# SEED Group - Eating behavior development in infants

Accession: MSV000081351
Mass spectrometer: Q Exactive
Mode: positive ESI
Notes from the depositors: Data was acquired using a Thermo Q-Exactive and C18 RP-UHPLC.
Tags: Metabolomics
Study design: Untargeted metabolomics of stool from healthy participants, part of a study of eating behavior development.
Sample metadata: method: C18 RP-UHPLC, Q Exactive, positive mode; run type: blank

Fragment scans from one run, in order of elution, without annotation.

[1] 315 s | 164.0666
strong (>30%): 100.0244 118.0349
medium (5-30%): 82.0139 84.9598 101.0250 105.0336 113.9636 139.9820 140.0295
weak (<5%): 56.9652 69.0339 72.9374 80.9453 102.9701 116.9657 119.0358 123.0404 131.9742 141.0507 141.9592 143.9966 148.0866

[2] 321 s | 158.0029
strong (>30%): 97.0076 106.9919 125.0025
medium (5-30%): 78.9972
weak (<5%): 56.9652 74.9312 84.9598 90.9766 102.0914 128.0193 130.0078 148.0184 158.0028

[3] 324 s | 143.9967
strong (>30%): 79.0180 84.9598 88.0232
medium (5-30%): 56.9652 70.0128 102.9702 120.0236 121.9661 122.0192
weak (<5%): 62.9294 80.0160 81.0144 90.0195 91.0279 97.0076 97.0284 103.9556 116.0019 120.9808 125.9862 134.0124 143.9970

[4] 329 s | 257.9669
strong (>30%): 234.9514
medium (5-30%): 84.9598 133.0648 216.9517 235.9498 252.9618 257.9676
weak (<5%): 78.9683 134.0679 135.0801 158.9277 176.9379 204.9326 221.9237 225.0258 230.9296 233.9309 240.2682 248.9411 252.9359

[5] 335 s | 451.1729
strong (>30%): 451.1724
medium (5-30%): 354.8745 364.8610 382.8704
weak (<5%): 58.9611 68.0004 120.8547 133.0642 224.9343 428.8448

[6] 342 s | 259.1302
strong (>30%): 203.0678 236.9216 236.9494
medium (5-30%): 84.9598 88.9528 162.9209 180.9314 208.9263 221.9255 230.9298 233.9177 234.9506 235.9505 242.9235 244.9272 248.9402 254.9324
weak (<5%): 102.9705 198.9425 226.9371 235.9289 254.9578

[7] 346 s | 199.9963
strong (>30%): 106.9920 125.0026 158.0031 176.9809 199.9966
medium (5-30%): 74.0967 84.9598 97.0077 102.9702 128.9509 135.9452 146.9613 159.0067 175.9558 176.0132 176.9387 194.9913
weak (<5%): 76.9282 78.9973 114.9716 158.9614 177.0159

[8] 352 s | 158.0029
strong (>30%): 97.0077 106.9920 125.0026
medium (5-30%): 78.9972
weak (<5%): 55.9349 56.9653 74.9312 76.9282 84.9598 90.9767 102.0914 128.0193 128.9508 130.0079 146.9613 148.0185 158.0027

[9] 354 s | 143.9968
strong (>30%): 79.0180 84.9598 88.0232
medium (5-30%): 56.9653 70.0128 102.9702 121.9661
weak (<5%): 61.0076 62.9294 80.0160 81.0144 90.0195 91.0278 103.9555 120.0236 120.9808 122.0192 134.0125

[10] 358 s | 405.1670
strong (>30%): 405.1678
medium (5-30%): 354.8765 386.9787
weak (<5%): 106.0632 153.0292 232.9284 278.0309 355.9028

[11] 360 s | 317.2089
strong (>30%): 254.9149 317.2086
medium (5-30%): 84.9597 232.9283 245.9111 257.9669 258.9075 259.9090 263.9221 268.9135 277.9204 294.9180 314.8820
weak (<5%): 52.0115 116.8943 197.2001 248.9418 250.9387 275.9780 286.9262 296.8721

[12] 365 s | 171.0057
strong (>30%): 88.9527
medium (5-30%): 89.0710 97.0077 106.9632 124.9738 130.0079 147.9898 148.0180
weak (<5%): 60.9581 72.0446 83.0857 84.9599 87.9560 102.9704 120.0235 129.9793 130.9664 148.0280 148.9770

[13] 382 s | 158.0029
strong (>30%): 97.0076 106.9919 125.0025
medium (5-30%): 74.9311 78.9972 84.9598 90.9766 102.0914 128.0193
weak (<5%): 55.9348 56.9653 57.0704 76.9281 97.9914 102.9704 128.9506 135.9455 146.0300 146.9617 148.0184 153.9562 158.0034

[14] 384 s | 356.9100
strong (>30%): 90.9767 220.9348
medium (5-30%): 288.9213 320.8582
weak (<5%): 208.7711 220.9553 310.9091 311.1878

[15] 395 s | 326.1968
strong (>30%): 171.0142 237.0978 303.1798
medium (5-30%): 153.0035 155.0191 219.0866
weak (<5%): 53.0046 65.9445 158.1322 221.1039 238.1015 285.1691 290.8967 295.3108 304.1824

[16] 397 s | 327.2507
strong (>30%): 310.3101 327.2495
medium (5-30%): 95.0158 129.9877 240.9109
weak (<5%): 62.9824 98.9846 127.0332

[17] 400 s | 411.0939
strong (>30%): 411.0940
medium (5-30%): 232.9281 336.8647 354.8754 370.8831
weak (<5%): 78.9320 153.0159 250.9382 267.7815 328.8588 337.8611 352.8723 355.8715 364.8586 382.8698

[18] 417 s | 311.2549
strong (>30%): 311.2554
medium (5-30%): 288.9265
weak (<5%): 57.0704 84.9600 240.7435 260.9341 270.3154 284.8941 288.8972

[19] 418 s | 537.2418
strong (>30%): 199.0214 321.1306 368.1320 537.2424
medium (5-30%): 123.1169 443.2406 490.2410
weak (<5%): 81.0701 84.0443 97.0260 154.0239 200.0237 223.0816 322.1333 323.1090 369.1348 445.2195 491.2450 492.2193

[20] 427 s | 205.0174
strong (>30%): 113.9638 131.9742 193.9459
medium (5-30%): 56.9653 90.9767 97.9915 116.0020 149.0231 154.9905 170.9417 179.9467 184.9412 191.9415
weak (<5%): 69.9664 72.9373 84.9598 118.9399 200.9476 202.9495

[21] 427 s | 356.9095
strong (>30%): 90.9767 220.9349
medium (5-30%): 288.9214
weak (<5%): 88.1035 94.0828 158.9639 194.2282 292.8926 320.8590 338.8688 347.6747

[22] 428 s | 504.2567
strong (>30%): 335.1467 504.2572
medium (5-30%): 416.8408 457.2577
weak (<5%): 118.9368 125.0730 336.1487 388.8460

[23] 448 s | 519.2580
strong (>30%): 519.2612
medium (5-30%): 136.0526 138.1278
weak (<5%): 83.9391 124.1120 162.0685 220.2307 273.8283 408.8172

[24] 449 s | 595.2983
strong (>30%): 567.2758
medium (5-30%): 305.0453 475.1919 549.2659 568.2780
weak (<5%): 62.0348 90.1017 572.8823

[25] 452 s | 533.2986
strong (>30%): 136.0525 363.1731
medium (5-30%): 123.1168 124.1130 218.1320 251.0476 307.1084 356.1548 419.2362
weak (<5%): 81.9195

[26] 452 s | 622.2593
strong (>30%): 90.9766 581.2308 599.2418
medium (5-30%): 80.9889 102.0325 130.8462 131.1260 142.1840 147.9190 220.9347 273.7311 288.9213 350.8930 582.2322 600.2445

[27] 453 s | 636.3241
strong (>30%): 549.2650 567.2759
medium (5-30%): 287.0353 305.0457 475.1919 513.2415 568.2792
weak (<5%): 361.1107 419.1304 457.1843 531.2576 549.1816 550.2701 572.2815 585.2883 590.2897

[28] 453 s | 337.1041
strong (>30%): 232.9283 290.8958 337.1044
medium (5-30%): 250.9382 308.9056
weak (<5%): 63.9840 80.9479 84.0337 87.0000 204.9332 247.0013 291.8947 309.9043

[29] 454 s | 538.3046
strong (>30%): 497.2791
medium (5-30%): 441.2169 498.2823
weak (<5%): 90.9766 442.2189 493.2005 498.2119 511.2123

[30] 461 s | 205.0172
strong (>30%): 113.9638 131.9741
medium (5-30%): 56.9653 90.9767 97.9914 116.0018 193.9455
weak (<5%): 53.9452 75.0264 84.9598 85.9905 90.9482 104.0710 141.9506 154.9905 179.9474 193.1857

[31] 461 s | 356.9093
strong (>30%): 90.9766 220.9348
medium (5-30%): 288.9214
weak (<5%): 158.9643 221.9384 320.8581 321.1295 338.8694

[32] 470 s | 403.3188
strong (>30%): 403.3194
medium (5-30%): 82.9460 90.9767 129.0185 334.8592 344.2534
weak (<5%): 67.9829 102.8947 131.0564

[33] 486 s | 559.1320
strong (>30%): 559.1322
weak (<5%): 219.0030 247.2215 315.0297 341.3936

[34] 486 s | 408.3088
strong (>30%): 81.0188 94.0265 250.1780
medium (5-30%): 90.9768 136.0733 150.0891 164.1046 178.1204 192.1365 206.1518 221.1753 266.1721 334.8601 362.8600
weak (<5%): 80.9480 108.0424 122.0577 158.9634 248.1604 250.1536 251.1814 278.9943

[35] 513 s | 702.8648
strong (>30%): 90.9767 158.9643 226.9519
medium (5-30%): 362.9259
weak (<5%): 249.9969 264.9321 299.6909 474.0949 546.0745

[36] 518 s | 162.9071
strong (>30%): 105.0335
medium (5-30%): 57.0704 80.9578 81.9885 146.0078

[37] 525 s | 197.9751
strong (>30%): 62.9822 129.9876

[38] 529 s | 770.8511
strong (>30%): 90.9766 158.9641 226.9516
medium (5-30%): 362.9256 430.9109
weak (<5%): 234.1076 327.3844 349.6895 445.0632 602.6715

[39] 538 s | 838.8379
strong (>30%): 90.9765 158.9640 226.9516
medium (5-30%): 362.9265 430.9113 562.5665
weak (<5%): 72.9967 118.9898 183.9423 188.1446 338.9959

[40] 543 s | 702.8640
strong (>30%): 90.9767 158.9642 226.9517
medium (5-30%): 294.9392 362.9266
weak (<5%): 88.9188 91.9239 224.7445 309.9072 327.3796 573.5691

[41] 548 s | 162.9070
strong (>30%): 105.0335
medium (5-30%): 78.1027 102.1053

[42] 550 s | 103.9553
strong (>30%): 62.9295
medium (5-30%): 58.0656 64.0162
weak (<5%): 53.0314 59.0608

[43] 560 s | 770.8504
strong (>30%): 90.9767 158.9642 226.9517
medium (5-30%): 362.9256
weak (<5%): 110.0499 179.0922 187.0703 268.8398 356.3718 424.8842 430.9137 450.3360 544.9643 557.9008 613.0491

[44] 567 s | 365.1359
strong (>30%): 90.9767 129.9875 158.9643 365.1357
medium (5-30%): 62.9822 92.9810 160.9687 228.9566 300.8845
weak (<5%): 54.9567 190.9641 197.9744 198.8817

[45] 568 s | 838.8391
strong (>30%): 90.9768 158.9641 226.9519
medium (5-30%): 362.9260 430.9148
weak (<5%): 187.2121 274.9894 300.2331 466.7848
